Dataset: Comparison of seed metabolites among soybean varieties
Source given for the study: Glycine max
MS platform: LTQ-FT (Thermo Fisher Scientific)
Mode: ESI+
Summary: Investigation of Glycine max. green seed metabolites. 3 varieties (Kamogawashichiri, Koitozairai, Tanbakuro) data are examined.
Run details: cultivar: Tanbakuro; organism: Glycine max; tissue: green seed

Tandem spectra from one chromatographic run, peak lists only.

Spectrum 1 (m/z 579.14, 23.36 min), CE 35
{"ms2": [[367.31, 100], [550.13, 84], [177.19, 71], [561.26, 46], [569.55, 40], [549.29, 39], [384.91, 37], [560.55, 35], [551.39, 27], [307.47, 27], [449.08, 22], [418.87, 15], [365.67, 15], [350.55, 14], [570.74, 14], [456.30, 13], [500.92, 13], [510.82, 11], [497.18, 11], [566.52, 10], [417.13, 10], [368.34, 10]]}

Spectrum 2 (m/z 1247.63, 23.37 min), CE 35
{"ms2": [[939.18, 100], [759.02, 76], [1101.05, 59], [601.06, 58], [597.21, 57], [421.27, 56], [777.16, 47], [615.13, 42], [439.28, 40], [1084.95, 38], [633.10, 33], [583.18, 32], [565.28, 26], [741.10, 24], [938.56, 21], [763.03, 20], [579.50, 18], [547.34, 16], [457.47, 14], [723.12, 14], [746.93, 13], [535.43, 13]]}

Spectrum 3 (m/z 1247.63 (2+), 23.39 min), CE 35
{"ms2": [[939.12, 100], [597.29, 69], [1101.08, 56], [439.32, 47], [601.11, 45], [741.15, 36], [421.35, 32], [565.21, 32], [776.94, 30], [759.29, 26], [583.06, 26], [1084.87, 25], [615.20, 24], [547.29, 22], [457.13, 20], [747.18, 16], [579.26, 15], [758.60, 14], [920.81, 12], [1330.48, 11], [763.38, 10], [474.94, 10]]}

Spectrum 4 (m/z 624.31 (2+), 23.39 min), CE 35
{"ms2": [[607.31, 100], [470.16, 87], [551.04, 58], [413.26, 41], [543.03, 37], [460.94, 27], [939.02, 24], [813.13, 24], [379.99, 21], [462.03, 19], [763.01, 17], [959.00, 16], [601.07, 15], [593.24, 14], [777.21, 13], [395.38, 13], [292.11, 13], [283.40, 11], [597.32, 9], [454.91, 9], [381.18, 8], [373.06, 7]]}

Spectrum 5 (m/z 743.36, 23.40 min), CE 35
{"ms2": [[725.07, 100], [356.90, 72], [321.14, 58], [303.13, 53], [339.02, 52], [275.25, 39], [707.35, 25], [563.16, 22], [518.90, 21], [545.16, 21], [285.17, 17], [369.02, 16], [257.15, 15], [387.02, 14], [694.13, 11], [706.58, 8], [580.89, 8], [688.99, 7], [225.05, 7], [656.05, 6], [239.32, 6], [607.15, 5]]}

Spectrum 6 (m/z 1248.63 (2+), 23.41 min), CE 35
{"ms2": [[939.16, 100], [597.29, 36], [601.08, 35], [439.37, 34], [421.26, 30], [759.04, 28], [1101.24, 28], [741.07, 27], [583.24, 26], [777.19, 25], [565.18, 24], [615.11, 21], [940.23, 21], [633.08, 15], [747.30, 12], [1100.62, 9], [566.20, 9], [457.28, 9], [723.20, 8], [1102.20, 8], [579.42, 8], [1085.01, 8]]}

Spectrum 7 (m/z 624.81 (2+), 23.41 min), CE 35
{"ms2": [[470.26, 100], [607.30, 94], [551.16, 81], [543.12, 53], [413.28, 44], [939.00, 28], [461.05, 26], [608.32, 24], [593.40, 19], [777.00, 19], [813.17, 19], [763.05, 18], [601.24, 16], [461.96, 15], [958.88, 14], [395.27, 14], [380.10, 13], [388.92, 12], [414.26, 10], [373.14, 10], [455.05, 10], [292.15, 10]]}

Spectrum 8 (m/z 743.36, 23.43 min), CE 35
{"ms2": [[725.15, 100], [357.15, 60], [321.07, 49], [339.01, 47], [303.23, 39], [707.39, 29], [356.44, 21], [545.19, 21], [275.23, 20], [386.67, 19], [563.05, 16], [369.11, 12], [225.09, 12], [518.47, 10], [519.08, 10], [706.74, 9], [580.96, 9], [285.22, 9], [501.16, 8], [693.36, 8], [724.23, 8], [527.29, 7]]}

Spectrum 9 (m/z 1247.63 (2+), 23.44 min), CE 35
{"ms2": [[759.15, 100], [939.22, 89], [439.36, 82], [421.40, 65], [1101.39, 63], [565.27, 50], [597.55, 44], [615.37, 44], [601.18, 42], [777.03, 40], [583.24, 39], [596.89, 38], [741.24, 32], [1292.90, 29], [723.34, 28], [1100.60, 27], [403.45, 27], [547.28, 26], [1331.69, 26], [1293.73, 22], [1419.35, 20], [457.24, 20]]}

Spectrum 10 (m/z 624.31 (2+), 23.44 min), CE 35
{"ms2": [[607.35, 100], [413.22, 56], [470.22, 46], [551.05, 25], [543.01, 19], [939.11, 19], [593.35, 16], [380.11, 16], [813.08, 15], [395.35, 14], [763.13, 12], [381.20, 11], [461.22, 11], [608.38, 11], [958.99, 9], [411.27, 9], [601.11, 7], [389.14, 7], [462.13, 7], [777.09, 6], [551.66, 5], [373.11, 5]]}

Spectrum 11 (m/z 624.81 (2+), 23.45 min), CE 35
{"ms2": [[607.29, 100], [413.26, 61], [551.15, 48], [470.01, 43], [608.39, 34], [543.24, 33], [470.64, 21], [461.26, 20], [395.30, 19], [593.24, 17], [414.37, 15], [939.13, 14], [380.33, 13], [959.07, 12], [813.16, 11], [462.10, 10], [381.40, 10], [776.91, 9], [763.03, 9], [601.15, 7], [411.36, 7], [594.31, 7]]}

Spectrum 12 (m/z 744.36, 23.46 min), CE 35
{"ms2": [[725.00, 100], [356.97, 70], [321.03, 51], [339.06, 33], [707.21, 25], [303.08, 24], [275.31, 23], [563.01, 23], [386.93, 17], [369.16, 17], [725.74, 13], [545.03, 13], [518.65, 13], [726.43, 11], [501.32, 10], [581.04, 7], [693.39, 6], [564.26, 6], [338.43, 6], [519.39, 6], [355.80, 5], [225.08, 5]]}

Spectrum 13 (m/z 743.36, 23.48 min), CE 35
{"ms2": [[725.19, 100], [357.03, 79], [321.04, 61], [303.07, 44], [562.97, 35], [707.28, 29], [338.44, 25], [545.05, 24], [518.71, 23], [339.12, 23], [501.28, 20], [724.45, 17], [356.34, 16], [387.06, 16], [275.18, 14], [693.71, 14], [369.08, 14], [257.12, 8], [608.35, 8], [225.06, 7], [580.65, 6], [656.68, 5]]}

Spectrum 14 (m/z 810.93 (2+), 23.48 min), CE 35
{"ms2": [[737.07, 100], [680.11, 89], [736.40, 81], [666.10, 25], [1164.57, 25], [681.07, 19], [722.50, 16], [787.84, 14], [1165.59, 14], [793.59, 13], [723.13, 12], [1221.67, 12], [727.82, 12], [788.48, 11], [1065.55, 10], [1222.66, 9], [738.17, 8], [994.46, 7], [792.87, 6], [1066.55, 6], [1166.82, 6], [667.02, 6]]}

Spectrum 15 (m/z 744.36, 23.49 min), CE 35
{"ms2": [[725.06, 100], [357.13, 63], [321.05, 48], [303.23, 43], [338.81, 33], [707.17, 27], [693.60, 25], [518.66, 20], [544.85, 20], [563.10, 20], [607.44, 19], [501.31, 17], [387.04, 16], [285.29, 14], [275.31, 13], [257.25, 13], [725.78, 11], [224.99, 11], [358.01, 11], [726.39, 11], [356.41, 10], [694.37, 9]]}

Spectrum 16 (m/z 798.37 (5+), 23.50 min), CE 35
{"ms2": [[973.51, 100], [965.14, 99], [965.87, 67], [972.85, 59], [980.58, 27], [955.50, 23], [960.60, 18], [974.36, 18], [979.97, 17], [956.33, 11], [970.38, 9], [958.17, 9], [772.26, 9], [961.60, 9], [779.19, 8], [969.59, 8], [953.82, 7], [981.27, 6], [962.54, 6], [940.33, 6], [755.76, 5], [968.67, 5]]}

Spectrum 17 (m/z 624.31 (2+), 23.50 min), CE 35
{"ms2": [[607.33, 100], [413.29, 44], [395.32, 23], [608.37, 19], [593.29, 14], [381.22, 10], [411.29, 9], [470.29, 7], [414.31, 6], [543.07, 6], [353.13, 6], [195.11, 5], [939.15, 4], [551.17, 4], [396.39, 3], [461.80, 3], [461.08, 3], [349.22, 3], [448.32, 3], [777.15, 3], [363.34, 2], [373.60, 2]]}

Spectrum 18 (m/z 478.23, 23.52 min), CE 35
{"ms2": [[195.09, 100], [425.00, 73], [248.96, 72], [443.11, 68], [407.10, 42], [231.19, 40], [442.47, 24], [381.19, 17], [303.25, 15], [213.13, 12], [196.15, 9], [444.15, 9], [321.33, 9], [408.23, 9], [177.05, 7], [426.26, 7], [285.24, 6], [263.11, 5], [382.15, 4], [250.09, 4], [230.58, 4], [135.15, 4]]}

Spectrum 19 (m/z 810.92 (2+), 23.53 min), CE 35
{"ms2": [[736.68, 100], [680.11, 60], [737.55, 18], [1164.52, 17], [788.13, 16], [681.01, 13], [1165.56, 11], [665.89, 11], [723.02, 10], [722.38, 10], [1221.59, 9], [1065.46, 9], [666.68, 7], [793.19, 7], [794.08, 6], [994.55, 6], [727.89, 6], [1166.70, 5], [1066.44, 5], [1222.63, 5], [789.22, 4], [1223.58, 3]]}

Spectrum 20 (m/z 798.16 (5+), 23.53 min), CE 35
{"ms2": [[973.58, 100], [965.63, 59], [964.90, 38], [980.16, 22], [972.79, 16], [968.87, 10], [961.35, 8], [955.30, 8], [960.42, 8], [966.40, 8], [981.00, 7], [958.28, 7], [950.95, 6], [969.85, 6], [954.50, 6], [956.09, 6], [778.94, 5], [953.73, 5], [783.67, 5], [772.70, 4], [948.46, 4], [976.07, 4]]}

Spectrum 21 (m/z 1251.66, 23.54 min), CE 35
{"ms2": [[599.43, 100], [581.39, 85], [1105.35, 70], [441.33, 55], [1104.51, 38], [616.88, 37], [743.72, 35], [1103.33, 27], [634.68, 27], [1134.78, 26], [423.40, 24], [617.51, 21], [582.49, 21], [1020.07, 19], [598.81, 19], [597.31, 17], [969.60, 17], [405.47, 16], [1087.18, 14], [924.96, 13], [1102.46, 12], [569.36, 11]]}

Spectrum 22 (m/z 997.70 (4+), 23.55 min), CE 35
{"ms2": [[1201.39, 100], [951.26, 81], [951.97, 58], [1192.35, 57], [965.19, 46], [1296.86, 43], [1202.22, 42], [946.64, 39], [944.24, 36], [966.72, 36], [1258.90, 29], [1268.33, 28], [978.04, 27], [973.38, 26], [1139.73, 23], [1186.49, 23], [939.83, 22], [970.16, 21], [1274.10, 21], [981.96, 21], [954.48, 20], [980.57, 19]]}

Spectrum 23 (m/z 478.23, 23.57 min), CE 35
{"ms2": [[195.14, 100], [443.08, 78], [248.97, 70], [425.09, 60], [230.96, 54], [407.20, 46], [442.48, 28], [303.21, 17], [381.20, 16], [424.40, 14], [321.12, 13], [443.99, 10], [177.18, 9], [213.08, 8], [426.16, 8], [196.20, 7], [408.15, 7], [285.29, 6], [363.18, 4], [263.09, 4], [135.20, 4], [250.00, 4]]}

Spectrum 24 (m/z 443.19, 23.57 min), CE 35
{"ms2": [[425.06, 100], [249.09, 64], [231.03, 34], [407.34, 20], [381.11, 11], [195.23, 8], [295.06, 7], [213.07, 6], [126.99, 6], [183.11, 5], [303.25, 3], [135.10, 3], [423.29, 2]]}

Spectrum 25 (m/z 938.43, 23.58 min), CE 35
{"ms2": [[743.05, 100], [631.01, 96], [602.10, 89], [706.67, 88], [774.84, 73], [810.69, 61], [802.21, 50], [478.17, 43], [748.38, 42], [309.51, 38], [906.25, 34], [895.27, 32], [513.53, 27], [355.73, 26], [686.09, 17], [315.19, 17], [442.81, 16], [847.31, 13], [879.12, 13], [896.52, 11], [707.82, 11], [503.51, 9]]}

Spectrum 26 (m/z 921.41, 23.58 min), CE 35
{"ms2": [[573.06, 100], [833.54, 88], [514.06, 87], [796.44, 68], [875.41, 67], [838.81, 63], [855.10, 59], [443.28, 54], [357.05, 52], [670.38, 52], [797.32, 45], [903.37, 44], [878.39, 33], [424.88, 32], [723.39, 31], [479.09, 25], [706.97, 22], [461.00, 12]]}

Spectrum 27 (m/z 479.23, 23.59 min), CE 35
{"ms2": [[195.12, 100], [443.09, 83], [249.00, 78], [425.11, 57], [231.05, 46], [407.14, 34], [442.47, 29], [444.07, 17], [426.15, 12], [321.02, 12], [424.34, 11], [381.19, 11], [196.19, 11], [303.23, 11], [213.04, 9], [177.19, 8], [408.18, 7], [250.06, 6], [232.01, 5], [135.18, 5], [461.06, 4], [363.25, 4]]}

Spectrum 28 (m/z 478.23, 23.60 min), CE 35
{"ms2": [[442.98, 100], [195.13, 95], [248.96, 70], [425.01, 57], [231.02, 51], [407.10, 42], [381.22, 17], [303.19, 13], [213.07, 11], [135.10, 11], [321.02, 11], [177.12, 9], [426.12, 8], [408.25, 7], [444.09, 7], [363.10, 5], [196.08, 5], [263.12, 5], [304.23, 4], [285.25, 4], [250.10, 4], [382.24, 3]]}

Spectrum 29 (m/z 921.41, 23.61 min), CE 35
{"ms2": [[634.36, 100], [901.23, 90], [568.41, 87], [472.17, 87], [903.79, 76], [461.35, 69], [861.84, 56], [376.99, 40], [305.44, 37], [610.61, 34], [839.73, 31], [326.31, 29], [442.76, 28], [723.33, 28], [859.43, 27], [687.47, 26], [829.15, 24], [357.18, 23], [479.03, 9]]}

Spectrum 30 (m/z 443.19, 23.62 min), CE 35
{"ms2": [[425.20, 100], [249.03, 63], [407.19, 22], [231.02, 19], [195.15, 9], [381.26, 8], [127.10, 7], [213.12, 5], [303.11, 5], [285.12, 3], [363.29, 3], [183.17, 2], [320.86, 2], [135.19, 2], [399.17, 2]]}

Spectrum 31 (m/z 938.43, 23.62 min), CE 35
{"ms2": [[775.31, 100], [918.27, 79], [630.95, 69], [707.49, 65], [512.70, 56], [750.23, 43], [437.71, 40], [565.57, 37], [902.69, 32], [478.86, 31], [632.10, 27], [601.43, 25], [578.87, 22], [595.31, 22], [613.60, 21], [599.78, 21], [920.53, 19], [407.00, 15], [564.27, 10]]}

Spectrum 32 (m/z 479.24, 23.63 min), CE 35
{"ms2": [[195.14, 100], [443.04, 97], [249.00, 81], [424.99, 75], [230.97, 50], [407.14, 33], [444.03, 18], [442.33, 16], [303.12, 15], [426.14, 14], [381.28, 12], [196.18, 11], [177.20, 9], [321.09, 9], [213.15, 9], [408.25, 8], [232.02, 6], [382.31, 6], [263.12, 4], [285.23, 3], [250.12, 3], [135.07, 3]]}

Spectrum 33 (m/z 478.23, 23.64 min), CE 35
{"ms2": [[195.08, 100], [443.08, 77], [248.96, 65], [424.99, 56], [231.09, 47], [407.14, 39], [381.30, 11], [303.22, 11], [213.14, 10], [321.03, 8], [442.00, 7], [444.20, 7], [196.25, 7], [177.18, 7], [426.11, 7], [408.28, 7], [285.23, 5], [263.12, 4], [382.13, 4], [232.17, 4], [363.06, 3], [389.39, 3]]}

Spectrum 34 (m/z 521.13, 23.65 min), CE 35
{"ms2": [[273.17, 100], [503.09, 62], [315.14, 43], [485.13, 40], [381.13, 31], [339.21, 22], [271.13, 22], [297.15, 20], [504.13, 16], [195.15, 12], [383.15, 11], [274.26, 8], [272.33, 6], [486.13, 6], [382.20, 5], [467.02, 5], [316.27, 4], [365.24, 3], [363.23, 3], [340.23, 3], [298.30, 3], [231.16, 2]]}

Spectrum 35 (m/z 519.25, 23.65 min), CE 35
{"ms2": [[271.09, 100], [272.14, 18], [501.11, 17], [307.13, 7], [483.22, 6], [433.25, 4], [432.63, 2]]}

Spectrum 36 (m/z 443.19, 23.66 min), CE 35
{"ms2": [[425.19, 100], [249.05, 77], [231.08, 24], [407.24, 23], [381.30, 8], [195.19, 7], [399.27, 6], [295.12, 6], [303.22, 5], [212.94, 4], [235.44, 4], [400.49, 4], [281.42, 3], [363.34, 3], [165.06, 3], [432.80, 2], [241.37, 2], [134.98, 2], [293.33, 2]]}

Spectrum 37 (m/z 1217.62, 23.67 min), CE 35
{"ms2": [[759.04, 100], [777.00, 80], [565.29, 44], [439.16, 37], [601.13, 26], [583.05, 23], [579.34, 22], [547.30, 20], [507.02, 19], [615.31, 19], [597.38, 19], [724.72, 17], [776.20, 17], [614.69, 17], [1054.71, 16], [553.05, 16], [639.32, 16], [403.41, 15], [439.79, 13], [632.82, 11], [625.30, 11], [421.44, 11]]}

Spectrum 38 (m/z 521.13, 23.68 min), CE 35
{"ms2": [[273.10, 100], [503.06, 64], [315.13, 42], [485.10, 36], [381.09, 32], [297.16, 27], [271.20, 23], [339.17, 20], [195.03, 13], [383.22, 11], [274.17, 8], [504.03, 7], [272.12, 5], [316.19, 4], [382.17, 4], [365.11, 4], [486.15, 4], [467.06, 4], [363.22, 3], [298.27, 2], [441.14, 2]]}

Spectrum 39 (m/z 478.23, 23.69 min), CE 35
{"ms2": [[195.13, 100], [443.06, 54], [248.98, 41], [424.96, 41], [231.09, 35], [407.14, 19], [442.35, 14], [177.23, 11], [381.22, 10], [196.15, 9], [303.26, 9], [135.22, 6], [444.13, 6], [426.11, 6], [213.01, 6], [321.23, 5], [460.75, 4], [363.28, 4], [408.25, 3], [285.24, 3], [250.20, 3]]}

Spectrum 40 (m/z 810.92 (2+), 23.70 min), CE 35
{"ms2": [[736.66, 100], [680.14, 62], [737.53, 29], [1164.58, 26], [666.12, 23], [1165.56, 12], [722.66, 11], [681.04, 11], [1065.50, 9], [1221.56, 9], [787.86, 9], [788.63, 7], [1066.55, 7], [1222.63, 7], [793.55, 6], [727.65, 6], [679.31, 5], [994.40, 4], [308.34, 4], [792.81, 4], [1166.55, 3], [995.56, 3]]}

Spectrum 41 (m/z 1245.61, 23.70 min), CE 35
{"ms2": [[437.41, 100], [937.04, 79], [775.23, 59], [792.99, 58], [595.29, 58], [1083.11, 49], [419.41, 44], [630.98, 38], [581.12, 29], [939.13, 27], [1098.92, 26], [613.41, 18], [810.95, 13], [455.25, 12], [598.98, 11], [612.75, 10], [1163.88, 10], [407.53, 10], [601.17, 10], [577.23, 8], [757.26, 8], [937.84, 8]]}

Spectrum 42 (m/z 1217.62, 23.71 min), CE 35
{"ms2": [[449.73, 100], [608.55, 88], [409.35, 84], [601.07, 80], [729.15, 79], [802.90, 79], [597.21, 73], [777.20, 72], [421.23, 70], [759.09, 66], [614.84, 65], [879.21, 61], [722.94, 60], [583.44, 57], [439.74, 56], [456.73, 55], [633.21, 54], [403.30, 53], [609.33, 48], [1164.41, 46], [939.39, 45], [1052.88, 44]]}

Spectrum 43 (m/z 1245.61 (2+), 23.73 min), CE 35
{"ms2": [[937.01, 100], [437.22, 75], [793.03, 71], [775.15, 65], [595.41, 41], [631.37, 40], [419.45, 35], [613.19, 27], [1099.31, 26], [455.22, 24], [757.02, 22], [939.12, 22], [739.19, 19], [811.09, 17], [581.05, 16], [1082.74, 15], [599.05, 10], [630.73, 8], [1083.36, 8], [956.86, 8], [600.92, 7], [938.17, 7]]}

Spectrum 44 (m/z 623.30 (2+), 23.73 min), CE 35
{"ms2": [[469.05, 100], [549.96, 48], [937.03, 46], [775.10, 34], [761.15, 26], [542.08, 26], [379.10, 23], [599.08, 22], [811.18, 21], [460.00, 21], [397.02, 20], [607.43, 15], [455.15, 11], [460.96, 8], [437.39, 8], [957.02, 8], [387.99, 7], [380.93, 7], [290.99, 7], [308.99, 7], [411.26, 7], [470.02, 6]]}

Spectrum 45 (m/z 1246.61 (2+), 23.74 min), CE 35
{"ms2": [[937.10, 100], [793.16, 70], [437.29, 60], [775.19, 57], [631.18, 52], [595.27, 46], [1083.02, 42], [1099.22, 38], [419.39, 37], [613.10, 34], [455.18, 33], [938.16, 29], [739.20, 26], [939.10, 25], [811.10, 21], [756.91, 19], [936.49, 16], [599.14, 14], [438.39, 14], [596.45, 13], [774.56, 13], [581.38, 13]]}

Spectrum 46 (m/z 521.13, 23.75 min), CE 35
{"ms2": [[273.15, 100], [503.02, 62], [271.11, 49], [315.18, 45], [485.01, 37], [381.16, 28], [339.24, 19], [297.19, 17], [272.18, 11], [504.17, 10], [274.11, 9], [383.19, 9], [195.11, 8], [486.11, 6], [382.20, 6], [467.05, 6], [365.00, 4], [363.22, 3], [316.23, 3], [298.27, 3], [441.09, 2]]}

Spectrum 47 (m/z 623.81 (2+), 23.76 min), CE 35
{"ms2": [[469.28, 100], [550.25, 47], [542.14, 30], [607.38, 27], [413.19, 22], [937.07, 18], [761.08, 17], [599.19, 16], [379.07, 15], [459.92, 15], [397.29, 14], [775.00, 13], [811.06, 11], [388.09, 10], [381.17, 9], [938.16, 8], [776.10, 8], [395.33, 7], [455.35, 7], [460.64, 7], [308.97, 6], [957.04, 6]]}

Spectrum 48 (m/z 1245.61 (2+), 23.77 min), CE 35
{"ms2": [[937.05, 100], [595.36, 59], [437.48, 58], [793.17, 55], [775.04, 55], [631.03, 40], [1099.05, 31], [1083.21, 31], [613.05, 29], [419.40, 28], [455.22, 25], [811.25, 25], [581.23, 23], [738.98, 22], [939.14, 18], [599.08, 16], [756.90, 10], [436.88, 8], [379.36, 8], [563.12, 7], [745.08, 6], [957.06, 6]]}

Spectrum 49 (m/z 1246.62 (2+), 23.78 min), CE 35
{"ms2": [[937.07, 100], [793.09, 71], [631.27, 60], [775.10, 57], [437.31, 56], [595.20, 55], [613.10, 48], [1082.98, 42], [1099.18, 41], [419.34, 30], [811.14, 23], [581.09, 22], [455.34, 21], [938.20, 21], [939.12, 21], [776.09, 17], [739.17, 15], [756.88, 13], [438.46, 13], [596.12, 12], [599.30, 11], [1084.28, 11]]}

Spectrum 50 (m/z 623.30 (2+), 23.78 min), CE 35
{"ms2": [[469.06, 100], [937.06, 39], [550.21, 38], [775.02, 36], [542.05, 34], [761.16, 29], [379.19, 24], [459.95, 21], [811.12, 20], [599.13, 19], [461.10, 13], [470.09, 12], [957.11, 11], [411.35, 10], [455.19, 9], [291.12, 8], [372.16, 8], [397.11, 8], [607.46, 8], [388.09, 7], [299.76, 6], [309.12, 5]]}

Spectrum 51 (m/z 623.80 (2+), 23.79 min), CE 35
{"ms2": [[469.20, 100], [550.18, 49], [542.10, 38], [607.32, 37], [937.09, 32], [775.12, 22], [599.18, 21], [413.37, 21], [761.07, 20], [379.18, 19], [397.18, 18], [460.85, 14], [459.97, 12], [938.07, 12], [811.16, 11], [395.27, 8], [470.40, 8], [455.27, 8], [388.00, 6], [600.19, 6], [454.26, 6], [581.18, 6]]}

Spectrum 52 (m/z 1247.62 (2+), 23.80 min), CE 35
{"ms2": [[937.10, 100], [775.03, 62], [793.08, 52], [631.10, 50], [437.29, 49], [1083.17, 44], [938.15, 43], [1099.13, 37], [939.03, 33], [595.28, 32], [419.38, 27], [613.21, 24], [776.15, 23], [739.19, 22], [455.24, 22], [581.14, 18], [756.95, 16], [1084.11, 15], [794.06, 15], [811.12, 14], [438.38, 14], [940.04, 13]]}

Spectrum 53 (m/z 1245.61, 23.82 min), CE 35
{"ms2": [[937.07, 100], [631.04, 68], [775.12, 54], [437.42, 50], [595.43, 48], [1083.07, 46], [419.38, 41], [793.27, 36], [455.17, 31], [613.20, 30], [1099.07, 28], [811.24, 19], [739.28, 18], [599.21, 18], [939.05, 17], [581.22, 13], [756.99, 10], [920.89, 10], [594.81, 9], [792.51, 6], [379.44, 6], [551.37, 6]]}

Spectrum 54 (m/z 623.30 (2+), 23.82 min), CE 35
{"ms2": [[469.00, 100], [550.04, 36], [775.03, 35], [542.09, 33], [460.04, 30], [937.16, 29], [761.18, 21], [379.22, 18], [397.04, 17], [599.08, 17], [455.30, 15], [811.15, 15], [469.91, 14], [607.36, 14], [387.95, 12], [461.03, 12], [411.33, 10], [437.39, 8], [372.97, 8], [291.16, 8], [957.15, 7], [581.06, 7]]}

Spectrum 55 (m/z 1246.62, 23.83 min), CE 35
{"ms2": [[937.08, 100], [437.36, 62], [775.07, 39], [595.25, 37], [938.30, 37], [793.11, 36], [631.14, 32], [1083.38, 32], [1099.09, 31], [419.33, 28], [613.01, 23], [455.24, 22], [581.29, 19], [939.42, 19], [811.02, 15], [739.01, 15], [631.99, 14], [596.32, 13], [776.20, 13], [757.12, 13], [1082.41, 12], [1100.12, 12]]}

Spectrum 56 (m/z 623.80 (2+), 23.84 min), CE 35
{"ms2": [[607.26, 100], [469.25, 86], [413.29, 56], [550.06, 41], [542.22, 36], [937.08, 30], [395.32, 25], [460.03, 20], [761.18, 17], [775.06, 16], [379.23, 15], [397.10, 15], [599.23, 15], [593.35, 14], [461.05, 13], [411.46, 12], [381.15, 11], [550.67, 10], [811.22, 8], [938.28, 8], [291.06, 8], [957.04, 6]]}

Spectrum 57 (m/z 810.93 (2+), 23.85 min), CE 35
{"ms2": [[680.12, 100], [737.06, 84], [736.38, 82], [1164.66, 26], [666.16, 25], [788.19, 25], [723.09, 16], [793.18, 14], [680.98, 14], [1221.59, 13], [789.36, 11], [1165.66, 11], [667.11, 11], [722.35, 11], [737.92, 10], [1065.75, 9], [1222.62, 7], [1066.71, 7], [994.44, 7], [727.65, 6], [1166.67, 6], [728.50, 5]]}

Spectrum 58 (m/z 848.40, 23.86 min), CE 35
{"ms2": [[605.11, 100], [587.14, 69], [569.18, 24], [338.94, 20], [551.18, 19], [321.16, 12], [473.23, 11], [303.11, 10], [357.41, 9], [275.24, 8], [813.22, 7], [356.79, 6], [533.24, 6], [345.04, 6], [606.21, 4], [565.26, 4], [285.16, 4], [568.50, 3], [588.24, 3], [475.03, 3], [437.18, 3], [795.22, 2]]}

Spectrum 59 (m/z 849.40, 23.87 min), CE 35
{"ms2": [[605.16, 100], [587.16, 60], [606.14, 24], [569.10, 22], [339.04, 19], [588.12, 17], [357.19, 12], [551.25, 12], [321.10, 11], [303.17, 9], [473.19, 8], [552.11, 6], [533.07, 5], [275.29, 5], [813.11, 5], [570.23, 5], [285.18, 4], [565.24, 4], [358.18, 3], [474.34, 3], [525.40, 3], [356.57, 3]]}

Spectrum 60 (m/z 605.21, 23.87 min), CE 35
{"ms2": [[587.16, 100], [357.18, 64], [569.18, 59], [207.12, 49], [321.11, 45], [303.12, 45], [551.14, 43], [395.23, 35], [473.20, 32], [225.19, 32], [275.27, 31], [339.04, 23], [285.21, 21], [345.12, 18], [393.33, 13], [327.20, 13], [239.28, 10], [533.23, 10], [455.14, 10], [257.09, 8], [437.10, 8], [267.27, 7]]}

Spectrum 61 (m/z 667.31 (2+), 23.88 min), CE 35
{"ms2": [[594.11, 100], [504.17, 35], [1025.30, 34], [849.17, 25], [416.03, 22], [470.30, 20], [407.25, 19], [565.04, 11], [495.02, 10], [939.01, 10], [831.33, 9], [512.92, 9], [585.13, 7], [813.22, 7], [586.16, 7], [583.17, 6], [959.00, 6], [576.76, 6], [398.14, 6], [777.26, 5], [375.12, 5], [601.12, 5]]}

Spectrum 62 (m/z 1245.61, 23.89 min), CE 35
{"ms2": [[937.16, 100], [793.16, 29], [938.30, 21], [630.95, 19], [594.97, 18], [437.38, 18], [419.45, 17], [455.53, 17], [600.52, 15], [1083.31, 15], [775.15, 13], [739.51, 13], [811.15, 12], [756.83, 12], [601.28, 9], [375.27, 8], [1164.27, 8], [565.51, 7], [595.61, 6], [580.97, 6], [794.09, 6], [401.37, 6]]}

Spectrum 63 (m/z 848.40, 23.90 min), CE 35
{"ms2": [[605.07, 100], [587.17, 60], [569.12, 28], [551.12, 15], [338.99, 14], [303.08, 13], [357.18, 13], [321.05, 13], [473.25, 12], [275.25, 7], [533.08, 4], [345.29, 4], [606.33, 4], [455.17, 4], [813.20, 3], [457.07, 3], [588.23, 3], [327.07, 2]]}
